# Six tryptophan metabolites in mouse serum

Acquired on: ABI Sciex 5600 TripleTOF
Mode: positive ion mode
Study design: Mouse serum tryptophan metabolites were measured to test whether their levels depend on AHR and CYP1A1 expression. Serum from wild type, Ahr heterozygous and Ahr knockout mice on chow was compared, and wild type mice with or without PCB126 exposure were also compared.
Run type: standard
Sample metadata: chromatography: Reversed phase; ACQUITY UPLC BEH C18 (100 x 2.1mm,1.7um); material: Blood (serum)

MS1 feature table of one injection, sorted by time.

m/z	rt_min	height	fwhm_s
357.190	5.51	2.6e2	36
293.856	5.51	2.0e2	14
349.184	5.51	1.8e2	12
69.014	5.51	1.7e2	14
129.051	5.51	1.5e2	26
120.969	5.51	1.3e2	12
98.984	5.51	1.2e2	10
368.267	5.51	9.6e1	24
127.075	5.51	8.5e1	43
418.250	5.51	7.7e1	14
169.084	5.51	7.4e1	29
387.199	5.55	9.9e1	14
187.926	5.55	7.4e1	17
396.263	5.55	6.9e1	17
295.855	5.55	5.5e1	14
119.087	5.62	6.0e1	31
279.159	5.62	5.3e1	14
256.080	5.66	1.4e2	26
445.239	5.66	1.0e2	21
209.078	5.66	9.4e1	19
341.157	5.66	8.4e1	14
367.270	5.70	3.9e2	17
313.163	5.70	3.4e2	45
533.331	5.70	3.1e2	10
445.119	5.70	2.4e2	26
153.054	5.70	2.2e2	24
207.099	5.70	2.0e2	10
525.364	5.70	1.8e2	17
158.003	5.70	1.2e2	29
329.192	5.74	5.9e2	21
126.968	5.74	2.6e2	10
393.297	5.74	2.5e2	31
182.985	5.74	1.7e2	24
410.279	5.74	1.7e2	29
225.111	5.74	1.7e2	17
341.095	5.74	1.5e2	12
332.214	5.74	1.5e2	21
195.101	5.74	1.3e2	24
167.106	5.74	1.1e2	21
274.171	5.74	1.0e2	40
